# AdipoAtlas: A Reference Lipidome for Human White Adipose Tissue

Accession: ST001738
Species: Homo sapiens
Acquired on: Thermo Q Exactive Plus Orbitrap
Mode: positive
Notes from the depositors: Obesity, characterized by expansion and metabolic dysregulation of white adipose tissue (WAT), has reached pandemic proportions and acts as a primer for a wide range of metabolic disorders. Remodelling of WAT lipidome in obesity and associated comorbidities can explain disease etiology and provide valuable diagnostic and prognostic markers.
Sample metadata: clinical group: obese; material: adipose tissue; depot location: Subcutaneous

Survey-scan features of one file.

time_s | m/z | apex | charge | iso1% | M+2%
2105 | 158.027 | 3.0e7 | - | - | -
2105 | 103.956 | 4.0e6 | 1 | 3 | 40
2106 | 146.980 | 6.8e6 | - | - | -
2107 | 103.956 | 3.5e6 | 1 | 3 | 54
2108 | 226.951 | 4.3e6 | - | - | -
2110 | 214.084 | 2.4e6 | - | - | -
2110 | 159.011 | 2.0e6 | - | - | -
2112 | 214.084 | 2.5e6 | - | - | -
2112 | 141.000 | 8.5e6 | - | - | -
2113 | 149.023 | 3.3e6 | - | - | -
2114 | 146.980 | 6.5e6 | - | - | -
2114 | 103.956 | 3.6e6 | - | - | -
2114 | 226.951 | 4.5e6 | - | - | -
2115 | 100.076 | 4.8e6 | - | - | -
2115 | 214.095 | 2.1e6 | 1 | 10 | -
2118 | 158.027 | 2.9e7 | - | - | -
2119 | 177.055 | 2.1e6 | - | - | -
2119 | 158.027 | 2.9e7 | - | - | -
2120 | 103.956 | 3.8e6 | - | - | -
2120 | 149.023 | 3.2e6 | - | - | -
2121 | 214.095 | 2.3e6 | - | - | -
2121 | 159.011 | 2.1e6 | - | - | -
2122 | 177.055 | 2.2e6 | - | - | -
2124 | 146.980 | 6.8e6 | - | - | -
2125 | 214.084 | 2.4e6 | - | - | -
2127 | 144.982 | 1.5e7 | - | - | -
2127 | 103.956 | 3.8e6 | - | - | -
2128 | 149.023 | 3.4e6 | - | - | -
2129 | 226.951 | 4.5e6 | - | - | -
2130 | 141.000 | 9.2e6 | - | - | -
2130 | 146.980 | 6.6e6 | - | - | -
2131 | 103.956 | 3.7e6 | - | - | -
2131 | 158.027 | 3.0e7 | 1 | 7 | 5
2131 | 177.055 | 1.9e6 | - | - | -
2133 | 159.011 | 2.2e6 | - | - | -
2133 | 226.951 | 4.5e6 | - | - | -
2134 | 141.000 | 8.2e6 | - | - | -
2134 | 214.084 | 3.2e6 | - | - | -
2134 | 177.055 | 2.1e6 | - | - | -
2137 | 144.982 | 1.5e7 | - | - | -
2137 | 146.980 | 6.7e6 | 1 | 6 | -
2137 | 103.956 | 3.8e6 | - | - | -
2138 | 158.027 | 2.7e7 | - | - | -
2138 | 214.095 | 2.3e6 | - | - | -
2139 | 100.076 | 4.4e6 | - | - | -
2141 | 144.982 | 1.4e7 | - | - | -
2142 | 158.027 | 2.9e7 | - | - | -
2143 | 141.000 | 8.3e6 | - | - | -
2144 | 149.023 | 3.3e6 | - | - | -
2144 | 144.982 | 1.5e7 | - | - | -
2144 | 146.980 | 7.3e6 | - | - | -
2144 | 103.956 | 3.8e6 | - | - | -
2144 | 159.011 | 2.3e6 | - | - | -
2147 | 146.980 | 6.8e6 | - | - | -
2148 | 214.085 | 2.8e6 | - | - | -
2149 | 226.951 | 4.2e6 | - | - | -
2149 | 149.023 | 3.4e6 | - | - | -
2149 | 159.011 | 2.4e6 | - | - | -
2150 | 158.027 | 2.7e7 | - | - | -
2150 | 214.084 | 2.3e6 | - | - | -
2151 | 338.342 | 6.4e6 | 1 | 26 | -
2152 | 103.956 | 4.0e6 | - | - | -
2152 | 214.095 | 2.5e6 | - | - | -
2152 | 144.982 | 1.6e7 | 1 | 5 | 45
2152 | 100.076 | 3.9e6 | - | - | -
2153 | 159.011 | 2.5e6 | - | - | -
2156 | 158.027 | 2.8e7 | - | - | -
2158 | 158.027 | 2.6e7 | - | - | -
2158 | 100.076 | 4.6e6 | - | - | -
2159 | 144.982 | 1.6e7 | - | - | -
2159 | 141.000 | 8.4e6 | - | - | -
2159 | 214.084 | 2.4e6 | - | - | -
2160 | 146.980 | 7.3e6 | - | - | -
2160 | 226.951 | 4.5e6 | - | - | -
2160 | 141.000 | 8.2e6 | - | - | -
2161 | 103.132 | 8.0e6 | - | - | -
2162 | 226.951 | 4.2e6 | - | - | -
2163 | 103.956 | 3.9e6 | - | - | -
2164 | 159.011 | 2.4e6 | - | - | -
2166 | 144.982 | 1.6e7 | - | - | -
2166 | 141.000 | 8.4e6 | - | - | -
2168 | 103.956 | 3.9e6 | - | - | -
2168 | 159.030 | 2.1e6 | - | - | -
2169 | 158.027 | 2.8e7 | - | - | -
2169 | 214.084 | 2.3e6 | - | - | -
2170 | 214.095 | 2.5e6 | - | - | -
2170 | 103.956 | 4.1e6 | - | - | -
2171 | 146.980 | 7.3e6 | - | - | -
2172 | 164.013 | 2.3e6 | - | - | -
2172 | 100.076 | 4.3e6 | - | - | -
2173 | 158.027 | 2.8e7 | - | - | -
2173 | 177.055 | 2.2e6 | - | - | -
2174 | 226.952 | 4.3e6 | - | - | -
2175 | 158.027 | 2.7e7 | 1 | 7 | -
2175 | 149.023 | 3.3e6 | - | - | -
2176 | 146.980 | 7.3e6 | - | - | -
2179 | 149.023 | 3.2e6 | - | - | -
2179 | 177.055 | 2.0e6 | - | - | -
2180 | 214.084 | 2.4e6 | - | - | -
2182 | 103.956 | 4.2e6 | - | - | -
2182 | 214.085 | 2.4e6 | - | - | -
2182 | 158.027 | 2.9e7 | - | - | -
2184 | 159.011 | 2.4e6 | - | - | -
2184 | 100.076 | 4.4e6 | - | - | -
2184 | 214.095 | 2.4e6 | 1 | 9 | 6
2184 | 177.055 | 2.1e6 | - | - | -
2187 | 144.982 | 1.5e7 | - | - | -
2187 | 141.000 | 9.0e6 | - | - | -
2187 | 100.076 | 4.7e6 | - | - | -
2187 | 103.956 | 4.1e6 | - | - | -
2187 | 149.023 | 3.4e6 | - | - | -
2187 | 146.980 | 7.2e6 | - | - | -
2187 | 214.085 | 2.2e6 | - | - | -
2189 | 226.951 | 4.3e6 | - | - | -
2190 | 145.017 | 2.3e6 | 1 | 6 | -
2190 | 177.055 | 2.0e6 | - | - | -
2190 | 146.980 | 7.5e6 | - | - | -
2190 | 103.956 | 4.0e6 | - | - | -
2191 | 214.084 | 2.4e6 | - | - | -
2193 | 149.023 | 3.3e6 | - | - | -
2195 | 214.094 | 2.1e6 | 1 | 12 | -
2195 | 217.089 | 1.9e6 | 1 | 4 | -
2196 | 144.982 | 1.6e7 | - | - | -
2196 | 226.951 | 4.1e6 | - | - | -
2196 | 158.027 | 2.9e7 | - | - | -
2196 | 214.095 | 2.3e6 | 1 | 11 | -
2197 | 146.980 | 7.6e6 | - | - | -
2197 | 159.011 | 2.2e6 | - | - | -
2199 | 214.085 | 2.4e6 | - | - | -
2201 | 177.055 | 2.1e6 | - | - | -
2201 | 144.982 | 1.6e7 | - | - | -
2201 | 214.084 | 2.8e6 | - | - | -
2202 | 146.980 | 7.4e6 | - | - | -
2202 | 100.076 | 4.4e6 | - | - | -
2204 | 226.951 | 4.5e6 | - | - | -
2204 | 159.011 | 2.4e6 | - | - | -
2206 | 141.000 | 8.6e6 | - | - | -
2206 | 103.956 | 4.2e6 | - | - | -
2207 | 214.095 | 2.4e6 | 1 | 10 | 5
2209 | 103.956 | 4.2e6 | - | - | -
2209 | 149.023 | 3.2e6 | - | - | -
2209 | 105.954 | 2.0e6 | - | - | -
2209 | 158.027 | 2.8e7 | - | - | -
2209 | 146.980 | 7.8e6 | - | - | -
2209 | 214.084 | 2.5e6 | - | - | -
2212 | 149.023 | 3.2e6 | 1 | 13 | -
2214 | 214.085 | 2.4e6 | - | - | -
2214 | 158.027 | 2.8e7 | - | - | -
2214 | 226.951 | 4.1e6 | - | - | -
2216 | 141.000 | 8.4e6 | - | - | -
2216 | 144.982 | 1.7e7 | - | - | -
2217 | 159.011 | 2.5e6 | - | - | -
2217 | 214.095 | 1.9e6 | - | - | -
2218 | 214.084 | 2.2e6 | - | - | -
2219 | 158.027 | 2.8e7 | - | - | -
2219 | 141.000 | 8.7e6 | - | - | -
2220 | 100.076 | 4.3e6 | - | - | -
2221 | 146.980 | 7.8e6 | - | - | -
2222 | 214.084 | 2.4e6 | - | - | -
2222 | 144.982 | 1.7e7 | - | - | -
2222 | 177.055 | 2.2e6 | - | - | -
2223 | 226.951 | 4.4e6 | - | - | -
2223 | 103.956 | 4.3e6 | - | - | -
2224 | 214.095 | 2.2e6 | - | - | -
2225 | 149.023 | 3.3e6 | - | - | -
2227 | 146.980 | 7.5e6 | - | - | -
2228 | 158.027 | 2.7e7 | - | - | -
2229 | 159.011 | 2.2e6 | - | - | -
2232 | 158.027 | 2.5e7 | - | - | -
2232 | 214.085 | 2.2e6 | - | - | -
2233 | 158.027 | 2.9e7 | - | - | -
2234 | 146.980 | 7.7e6 | - | - | -
2235 | 214.084 | 2.6e6 | - | - | -
2236 | 214.095 | 2.5e6 | - | - | -
2237 | 100.076 | 4.7e6 | - | - | -
2238 | 226.951 | 4.3e6 | - | - | -
2238 | 105.954 | 2.1e6 | - | - | -
2239 | 149.023 | 3.4e6 | - | - | -
2240 | 226.951 | 4.4e6 | - | - | -
2240 | 159.011 | 2.3e6 | - | - | -
2240 | 145.017 | 2.3e6 | 1 | 5 | -
2241 | 146.980 | 7.7e6 | 1 | 6 | -
2243 | 146.980 | 8.0e6 | - | - | -
2243 | 149.023 | 3.3e6 | - | - | -
2244 | 159.011 | 2.4e6 | - | - | -
2244 | 158.027 | 2.5e7 | - | - | -
2246 | 214.084 | 2.3e6 | - | - | -
2246 | 103.956 | 4.4e6 | - | - | -
2246 | 149.023 | 3.4e6 | - | - | -
2248 | 105.954 | 2.1e6 | - | - | -
2248 | 141.000 | 8.9e6 | - | - | -
2248 | 146.980 | 8.0e6 | - | - | -
2249 | 214.085 | 2.6e6 | - | - | -
2249 | 226.951 | 4.3e6 | - | - | -
2251 | 103.956 | 4.4e6 | - | - | -
2251 | 158.027 | 3.0e7 | - | - | -
2252 | 146.980 | 7.5e6 | 1 | 6 | -
2252 | 145.017 | 2.0e6 | - | - | -
2252 | 103.956 | 4.1e6 | - | - | -
2253 | 159.011 | 2.3e6 | - | - | -
